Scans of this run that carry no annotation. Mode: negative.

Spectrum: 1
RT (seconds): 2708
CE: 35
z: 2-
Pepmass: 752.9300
m/z	norm. int.
732.2474	1.000
879.6099	0.777
744.5084	0.687
349.2609	0.396
880.6472	0.328
745.1563	0.319
553.9342	0.228
862.6443	0.134
615.1034	0.124
554.5485	0.096
731.4435	0.069
897.7034	0.069
863.7112	0.063
1360.6923	0.060
632.3483	0.051
350.3467	0.049
481.3546	0.045
1316.7264	0.045
1361.8237	0.043
837.6728	0.043
439.3749	0.042

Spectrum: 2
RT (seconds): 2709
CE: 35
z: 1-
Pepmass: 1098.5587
m/z	norm. int.
984.5354	1.000
1081.4888	0.376
985.5361	0.320
983.7345	0.145
870.5221	0.130
966.6064	0.116
1082.5535	0.111
722.5181	0.110
878.6002	0.079
967.6282	0.053
721.5116	0.049
608.3922	0.044
477.4188	0.041

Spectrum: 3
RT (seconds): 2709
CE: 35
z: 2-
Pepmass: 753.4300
m/z	norm. int.
744.7408	1.000
879.6318	0.707
732.6796	0.552
731.9307	0.477
349.2387	0.305
880.6180	0.267
554.1371	0.221
862.6519	0.105
615.1540	0.102
745.6646	0.098
881.6415	0.095
350.2729	0.069
897.6502	0.059
863.6065	0.056

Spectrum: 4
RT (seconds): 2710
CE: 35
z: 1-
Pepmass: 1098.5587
m/z	norm. int.
984.5490	1.000
985.5793	0.448
1081.4800	0.437
983.8015	0.210
1082.5200	0.154
966.5167	0.131
722.4309	0.108
870.4513	0.102
878.5424	0.097
608.4020	0.085
721.4065	0.072
967.6790	0.050
757.4830	0.048
871.3956	0.046
607.3765	0.042

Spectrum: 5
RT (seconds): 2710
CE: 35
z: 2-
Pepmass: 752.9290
m/z	norm. int.
744.7180	1.000
879.6152	0.729
732.0237	0.693
732.6467	0.421
349.2667	0.407
554.0952	0.313
880.6420	0.256
862.6232	0.154
1360.8646	0.075
863.6431	0.065
615.0096	0.064
1316.8190	0.060
897.6199	0.058
837.7416	0.058
606.5707	0.056
1317.8688	0.050
350.3631	0.049
632.2382	0.046

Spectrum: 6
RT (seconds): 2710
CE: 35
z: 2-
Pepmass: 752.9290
m/z	norm. int.
744.6838	1.000
732.2371	0.849
879.5923	0.719
349.2820	0.363
880.6147	0.298
554.1402	0.278
733.0710	0.143
745.6266	0.131
862.5809	0.118
615.2355	0.071
1316.6449	0.062
881.6314	0.055
632.1369	0.049
837.6376	0.048
1360.7394	0.046
350.3296	0.045
1318.7666	0.044
734.3743	0.040

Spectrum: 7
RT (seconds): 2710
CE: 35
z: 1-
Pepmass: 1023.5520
m/z	norm. int.
895.5879	1.000
896.5758	0.822
894.7015	0.203
1007.5397	0.170
409.4205	0.140
408.3966	0.137
1006.5363	0.131
556.4286	0.070
980.4741	0.063
981.7236	0.063
652.3717	0.061
780.4952	0.057
410.4601	0.051
555.5120	0.046

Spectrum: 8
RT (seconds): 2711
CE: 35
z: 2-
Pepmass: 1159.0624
m/z	norm. int.
1094.8838	1.000
1137.3557	0.734
1073.1960	0.105
1072.5925	0.073
1115.3245	0.063
673.3121	0.059
1015.2128	0.057
1946.8221	0.051

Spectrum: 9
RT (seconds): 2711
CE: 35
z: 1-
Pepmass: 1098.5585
m/z	norm. int.
984.6326	1.000
985.5367	0.473
1081.5088	0.461
984.0276	0.438
1082.5952	0.172
722.4696	0.141
870.4640	0.135
966.5460	0.112
878.5732	0.105
721.5705	0.071
608.4702	0.069
477.4382	0.062
967.6088	0.061
607.4649	0.050
757.5414	0.047
879.5603	0.045
871.5243	0.043
723.4861	0.041

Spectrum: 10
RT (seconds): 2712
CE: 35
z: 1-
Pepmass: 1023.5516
m/z	norm. int.
896.5955	1.000
895.5591	0.651
409.3529	0.160
408.3052	0.148
1007.5801	0.131
894.6005	0.128
981.5481	0.096
390.4067	0.051
780.5044	0.049
1006.5529	0.047
556.4963	0.046
555.3995	0.040

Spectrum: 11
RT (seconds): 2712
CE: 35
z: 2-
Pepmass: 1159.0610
m/z	norm. int.
1137.4027	1.000
1094.5602	0.768
1095.1721	0.740
1072.5774	0.156
1138.1638	0.114
673.3379	0.100
1073.2875	0.095
1947.9139	0.073
1128.3301	0.071
1946.9711	0.070
1984.0641	0.058
1115.6041	0.049
985.6117	0.048
1985.0482	0.047
1015.2872	0.045
1132.5868	0.043

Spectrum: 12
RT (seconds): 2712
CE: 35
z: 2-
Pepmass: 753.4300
m/z	norm. int.
744.6967	1.000
732.2621	0.829
879.5920	0.636
349.3385	0.315
880.6182	0.276
554.0701	0.263
745.5761	0.119
733.0817	0.117
862.5910	0.102
615.0659	0.088
897.5476	0.059
881.6018	0.055
1360.6357	0.042
863.6960	0.042

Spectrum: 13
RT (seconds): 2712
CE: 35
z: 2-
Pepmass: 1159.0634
m/z	norm. int.
1094.5194	1.000
1137.3094	0.778
1095.1595	0.612
1072.7764	0.225
1934.5446	0.134
800.0134	0.072
493.3226	0.065
903.5010	0.057
1356.9933	0.057
1988.3529	0.056
985.4501	0.055
1106.3113	0.054
1903.7689	0.049
673.3914	0.046
1085.6182	0.043
751.3624	0.041
1128.3109	0.041
1539.5912	0.041
1128.9836	0.040

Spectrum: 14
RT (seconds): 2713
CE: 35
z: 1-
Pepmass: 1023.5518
m/z	norm. int.
895.5840	1.000
896.5354	0.371
894.7511	0.202
1006.4423	0.154
408.4039	0.131
409.3701	0.120
556.5074	0.073
1007.5232	0.068
780.4166	0.062
980.6324	0.054
555.4304	0.045

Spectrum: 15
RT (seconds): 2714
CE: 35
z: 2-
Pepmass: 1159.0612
m/z	norm. int.
1094.8333	1.000
1137.3293	0.763
1072.8278	0.207
673.3661	0.087
1115.2904	0.055
1946.6135	0.052

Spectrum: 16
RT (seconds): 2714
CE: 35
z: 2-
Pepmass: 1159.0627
m/z	norm. int.
1094.7808	1.000
1137.3265	0.699
1072.6648	0.202
1128.1748	0.078
673.3887	0.064
1026.6479	0.051
1947.8092	0.047
1356.7228	0.046
1985.0803	0.045
800.0577	0.042
1946.8123	0.042

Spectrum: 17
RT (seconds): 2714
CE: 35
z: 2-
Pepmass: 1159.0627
m/z	norm. int.
1095.2604	1.000
1137.3539	0.887
1094.5004	0.588
1072.8757	0.233
1138.1644	0.199
673.4184	0.106
1115.3470	0.067
1947.8215	0.066
1984.9535	0.062
493.2910	0.044
1073.6766	0.043
1015.3497	0.043
1128.7119	0.042
985.6154	0.041

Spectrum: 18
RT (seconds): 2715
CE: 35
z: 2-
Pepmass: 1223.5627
m/z	norm. int.
1201.8030	1.000
1199.8428	0.706
1208.7639	0.636
1192.8245	0.362
1205.8862	0.302
1687.7441	0.247
1186.7781	0.219
1177.8494	0.206
1179.9048	0.179
1054.6787	0.169
759.4028	0.145
1090.4919	0.133
1356.6592	0.120
1191.3173	0.114
1200.6938	0.102
1385.5153	0.101
985.3965	0.096
1046.4229	0.088
1315.6086	0.085
1005.7838	0.081
1170.4922	0.079
1045.6389	0.072
983.9039	0.070
1193.5316	0.069
1043.4490	0.061
1168.9763	0.061
1044.5710	0.060
1183.4255	0.056

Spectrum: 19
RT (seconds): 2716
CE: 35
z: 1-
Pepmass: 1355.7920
m/z	norm. int.
1311.6926	1.000
1267.7311	0.170

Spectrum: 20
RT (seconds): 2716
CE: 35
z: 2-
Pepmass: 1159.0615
m/z	norm. int.
1094.6438	1.000
1137.0968	0.466
1072.6393	0.186
1137.7522	0.152
673.1626	0.080
1085.6595	0.059
1983.8300	0.055
985.5770	0.052
1128.3383	0.043

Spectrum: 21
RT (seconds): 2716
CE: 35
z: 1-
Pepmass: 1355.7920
m/z	norm. int.
1311.6848	1.000
1267.7748	0.123

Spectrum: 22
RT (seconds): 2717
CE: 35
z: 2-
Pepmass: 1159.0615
m/z	norm. int.
1137.3643	1.000
1095.2941	0.970
1094.6670	0.877
1072.8424	0.242
1138.1235	0.181
673.4040	0.089
1115.6295	0.070
1128.1606	0.065
985.5927	0.065
1015.5748	0.058
493.3084	0.057
1132.7625	0.057
1948.0320	0.056
1947.1437	0.048
800.6797	0.044
1898.7489	0.042
1073.7498	0.042

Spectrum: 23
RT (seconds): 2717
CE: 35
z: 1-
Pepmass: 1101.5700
m/z	norm. int.
985.5446	1.000
1082.4717	0.435
986.5463	0.240
984.8096	0.236
871.5098	0.108
967.5839	0.106
1083.4705	0.100
879.5695	0.086
723.5417	0.077
722.4690	0.075
983.9772	0.072
870.4918	0.065
878.7902	0.058
608.3903	0.057

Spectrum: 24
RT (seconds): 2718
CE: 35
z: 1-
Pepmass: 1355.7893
m/z	norm. int.
1311.6565	1.000
1267.7339	0.175

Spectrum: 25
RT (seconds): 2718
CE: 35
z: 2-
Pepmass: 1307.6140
m/z	norm. int.
1223.7688	1.000
1283.8773	0.283
1208.7640	0.257
1206.1913	0.190
1214.9373	0.183
1285.6001	0.160
1289.6292	0.084
1277.2505	0.083
1687.6945	0.069
1276.5233	0.068
1197.1433	0.060
1201.4143	0.060
1290.2344	0.059
1199.7979	0.058
1274.7616	0.051
1524.6779	0.048
1286.2795	0.045
1261.8257	0.044
1090.5729	0.044
1292.5751	0.043
927.3813	0.042

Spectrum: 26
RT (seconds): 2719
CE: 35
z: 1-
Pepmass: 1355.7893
m/z	norm. int.
1311.6952	1.000
1267.7476	0.130

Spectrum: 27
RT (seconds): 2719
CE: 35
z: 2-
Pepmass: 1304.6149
m/z	norm. int.
1159.0365	1.000

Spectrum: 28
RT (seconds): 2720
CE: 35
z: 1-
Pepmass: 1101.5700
m/z	norm. int.
985.5282	1.000
1082.5084	0.415
986.6052	0.251
984.6877	0.250
967.5475	0.128
871.4617	0.127
1083.5138	0.099
879.5377	0.083
723.4771	0.054
722.4825	0.053
878.7695	0.051
608.4642	0.045

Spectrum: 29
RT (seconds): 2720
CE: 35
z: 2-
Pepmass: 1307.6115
m/z	norm. int.
1223.8043	1.000
1206.2200	0.253
1285.8386	0.250
1208.5815	0.234
1214.7838	0.184
1289.8718	0.142
1283.5908	0.140
1276.8142	0.140
1284.1952	0.124
1209.2267	0.087
1201.5059	0.078
1292.6920	0.077
1687.7489	0.070
1199.8208	0.070
1161.5007	0.056
1270.6831	0.050
1090.4885	0.048
1267.7561	0.045
1192.3885	0.043
1524.6627	0.041
1274.6235	0.041
1215.6296	0.041
927.4242	0.040

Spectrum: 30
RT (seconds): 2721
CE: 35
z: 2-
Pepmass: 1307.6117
m/z	norm. int.
1223.8638	1.000
1208.8149	0.325
1283.9137	0.290
1206.3220	0.279
1285.8923	0.200
1214.9633	0.194
1289.9104	0.129
1292.8798	0.127
1201.9515	0.120
1277.4984	0.106
1224.7797	0.104
1200.2046	0.086
1284.8130	0.082
1687.7037	0.073
1215.7438	0.067
1054.7697	0.061
1276.5754	0.059
927.4412	0.054
1688.7554	0.049
1524.6681	0.048
1290.7374	0.045
1262.0735	0.045
1187.3064	0.044
1274.9316	0.043
1197.7585	0.042
1184.0995	0.040

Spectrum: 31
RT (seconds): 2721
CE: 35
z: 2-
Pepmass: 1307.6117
m/z	norm. int.
1223.5901	1.000
1283.6763	0.260
1208.6270	0.198
1285.6060	0.180
1214.7753	0.161
1206.1587	0.145
1160.9221	0.134
1201.5320	0.100
1276.7032	0.098
1687.7563	0.085
1274.6708	0.084
1199.5957	0.083
1289.5378	0.082
1270.6660	0.072
1090.4911	0.059
1184.0751	0.057
1290.1611	0.053
1292.5521	0.049
927.5338	0.048
1191.0063	0.046
1524.5858	0.040
1267.9808	0.040

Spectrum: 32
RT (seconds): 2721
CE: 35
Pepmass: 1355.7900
m/z	norm. int.
1311.7412	1.000
1267.7528	0.240
1337.5657	0.064
1316.1938	0.047

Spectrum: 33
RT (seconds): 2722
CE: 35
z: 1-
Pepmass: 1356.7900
m/z	norm. int.
1311.6921	1.000
1312.6960	0.167
1267.7153	0.109

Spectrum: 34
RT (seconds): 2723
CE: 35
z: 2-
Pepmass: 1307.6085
m/z	norm. int.
1223.7894	1.000
1208.6949	0.251
1206.1862	0.200
1285.5944	0.176
1283.6266	0.168
1276.7690	0.112
1214.6382	0.111
1215.2910	0.106
1687.6998	0.106
1201.6265	0.106
1289.8342	0.097
1284.2778	0.092
1292.7911	0.074
1161.5511	0.063
1197.2695	0.061
1184.0349	0.060
1274.9113	0.056
1268.4758	0.053
1286.2458	0.052
927.3979	0.049
1261.5487	0.047
1277.6238	0.047
1271.2224	0.046
985.5197	0.045
1524.5172	0.042
1385.5133	0.041
1186.8000	0.040

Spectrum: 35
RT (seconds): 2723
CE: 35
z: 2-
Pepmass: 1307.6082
m/z	norm. int.
1224.2156	1.000
1223.5645	0.798
1208.8301	0.479
1284.2314	0.427
1215.2812	0.414
1285.8451	0.410
1206.7095	0.247
1206.0640	0.247
1276.8915	0.217
1289.9250	0.212
1292.7426	0.201
1201.8542	0.197
1283.5649	0.190
1197.2261	0.163
1199.9156	0.129
1214.4860	0.123
1687.7186	0.116
1261.7960	0.115
1090.4294	0.111
1274.9093	0.098
1270.8635	0.094
927.3584	0.093
1524.5790	0.081
1277.7666	0.074
1290.7655	0.067
1054.4221	0.063
1184.2140	0.063
1688.7324	0.061

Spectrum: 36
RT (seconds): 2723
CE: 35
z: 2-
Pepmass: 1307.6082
m/z	norm. int.
1223.5828	1.000
1283.6860	0.216
1285.5654	0.180
1208.5812	0.172
1206.0463	0.164
1214.6261	0.120
1276.5964	0.112
1201.5100	0.089
1687.6876	0.088
1289.6174	0.086
1090.5275	0.067
1215.2310	0.059
1184.1843	0.057
1970.4027	0.056
1197.1858	0.055
1524.5706	0.054
1199.6266	0.053
1160.9807	0.052
927.4496	0.048
1274.8457	0.045
1270.6801	0.041

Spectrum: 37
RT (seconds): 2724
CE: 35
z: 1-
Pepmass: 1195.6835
m/z	norm. int.
1147.5861	1.000
839.6935	0.762
900.6774	0.752
1026.5042	0.625
808.4812	0.475
1164.4388	0.445
1175.0316	0.410
655.6173	0.398
673.6876	0.398
680.4683	0.328
1146.6348	0.284
822.0616	0.271
697.5999	0.261
894.7971	0.225
1087.4604	0.188
738.7168	0.155

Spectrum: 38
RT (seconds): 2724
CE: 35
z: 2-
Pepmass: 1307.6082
m/z	norm. int.
1224.2598	1.000
1209.2102	0.252
1286.2557	0.237
1215.3163	0.187
1206.4677	0.182
1284.7028	0.144
1284.1016	0.135
1202.3239	0.111
1293.2708	0.099
1290.7676	0.092
1207.2396	0.090
1200.2736	0.090
1688.6840	0.072
1277.8892	0.072
1277.0488	0.064
1290.0813	0.061
1275.5016	0.056
1262.3022	0.054
1271.3146	0.051
1198.2961	0.045
1191.7207	0.042
1216.1777	0.040

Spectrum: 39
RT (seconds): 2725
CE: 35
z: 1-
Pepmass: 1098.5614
m/z	norm. int.
983.5094	1.000
1080.5304	0.333
721.4343	0.151
965.4587	0.139
869.5081	0.114
877.5769	0.112
607.4756	0.091
477.3883	0.060

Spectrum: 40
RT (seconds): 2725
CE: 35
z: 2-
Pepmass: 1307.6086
m/z	norm. int.
1224.2693	1.000
1223.5833	0.436
1208.8752	0.402
1206.3044	0.344
1285.9252	0.296
1284.3625	0.274
1214.9857	0.213
1289.9688	0.178
1201.9158	0.145
1283.7517	0.139
1277.2900	0.134
1292.9668	0.120
1215.7034	0.089
1687.6039	0.087
1274.8943	0.083
1197.7651	0.083
1688.6257	0.078
1199.9972	0.077
1184.5477	0.070
1090.5277	0.066
1261.7534	0.065
1271.3510	0.060
1187.1814	0.059
1290.6982	0.057
1276.6482	0.053
927.4412	0.052
1268.2185	0.047
1525.5721	0.045

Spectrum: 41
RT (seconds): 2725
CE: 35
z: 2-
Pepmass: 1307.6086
m/z	norm. int.
1223.5869	1.000
1160.9106	0.281
1208.5978	0.247
1283.6285	0.203
1285.5332	0.188
1214.7563	0.164
1289.7310	0.161
1292.4661	0.129
1201.6182	0.126
1206.1173	0.118
1276.4868	0.108
1199.5979	0.088
1687.6116	0.073
1196.8550	0.063
1090.5264	0.059
1191.1454	0.057
1261.6227	0.056
1186.6707	0.050
1192.6954	0.042
1524.5446	0.041

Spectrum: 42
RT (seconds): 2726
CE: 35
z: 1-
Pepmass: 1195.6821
m/z	norm. int.
539.1792	1.000
991.1190	0.924
1133.6135	0.345
964.1521	0.303
614.1547	0.141
1080.7948	0.125

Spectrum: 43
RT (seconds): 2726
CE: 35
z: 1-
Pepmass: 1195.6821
m/z	norm. int.
764.7092	1.000
583.2693	0.992
920.9170	0.793
350.3528	0.658
608.3226	0.589
707.6428	0.465
751.2529	0.340
858.9028	0.336
1048.0811	0.313
1152.9305	0.266
1027.3687	0.219

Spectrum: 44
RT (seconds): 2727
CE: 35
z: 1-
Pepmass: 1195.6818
m/z	norm. int.
1151.8511	1.000
1129.4019	0.823
1080.9839	0.640
557.2161	0.458
808.4183	0.446
875.6405	0.373
1089.3916	0.227
1067.0076	0.225
921.9795	0.208

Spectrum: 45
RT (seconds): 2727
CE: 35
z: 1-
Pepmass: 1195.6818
m/z	norm. int.
1081.7667	1.000
1152.6255	0.705
1178.5735	0.602
949.6980	0.355
655.1122	0.324
1049.3994	0.276
1115.2841	0.276
1180.1190	0.170
869.0817	0.123
780.5353	0.083

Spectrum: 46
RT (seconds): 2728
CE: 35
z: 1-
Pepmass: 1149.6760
m/z	norm. int.
1132.6553	1.000
823.5060	0.753
1107.6433	0.629
740.5361	0.267
683.5955	0.239
1131.8947	0.199
439.2999	0.197
805.5246	0.174
1032.7141	0.120
579.4654	0.107
709.5923	0.097
896.6195	0.093
691.4692	0.071
781.6032	0.057
995.6471	0.051
669.5142	0.046
806.5349	0.045
1092.5765	0.042

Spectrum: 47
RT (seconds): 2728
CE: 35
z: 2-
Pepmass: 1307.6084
m/z	norm. int.
1224.2424	1.000
1209.2258	0.222
1206.5996	0.178
1284.1318	0.156
1286.0685	0.137
1284.7634	0.118
1215.1270	0.104
1290.7222	0.099
1277.3834	0.088
1215.7784	0.084
1293.3228	0.080
1286.7427	0.077
1207.2163	0.061
1688.7429	0.057
1271.2188	0.056
1201.9895	0.056
1200.0970	0.051
1290.0638	0.049
1187.3167	0.049
1184.7916	0.043
1275.2864	0.041

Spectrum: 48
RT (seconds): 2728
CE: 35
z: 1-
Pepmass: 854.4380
m/z	norm. int.
739.5919	1.000
738.9462	0.193
341.3926	0.099
415.2814	0.080
438.2404	0.042
396.1876	0.041

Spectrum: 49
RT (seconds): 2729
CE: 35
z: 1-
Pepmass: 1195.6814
m/z	norm. int.
1152.7195	1.000
1173.9883	0.508
719.2778	0.501
1021.3478	0.269
1179.5122	0.268

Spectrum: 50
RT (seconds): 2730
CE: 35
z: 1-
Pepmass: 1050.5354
m/z	norm. int.
918.5209	1.000
1033.6240	0.347
1032.5066	0.332
790.4991	0.219
1008.6184	0.134
693.5861	0.123
773.4958	0.081
1015.5341	0.073
936.6450	0.062
807.5704	0.057
1014.5320	0.054
876.5460	0.052
1016.5457	0.043

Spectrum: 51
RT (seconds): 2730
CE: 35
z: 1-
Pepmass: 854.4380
m/z	norm. int.
739.4537	1.000
341.3332	0.124
415.3524	0.092
438.3085	0.064
738.3868	0.053

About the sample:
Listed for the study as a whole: food metagenome, blank sample
Acquired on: LTQ-FT (Thermo Fisher Scientific)
Sample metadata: organism: food metagenome; food: Cheese (Parmesan)
Project: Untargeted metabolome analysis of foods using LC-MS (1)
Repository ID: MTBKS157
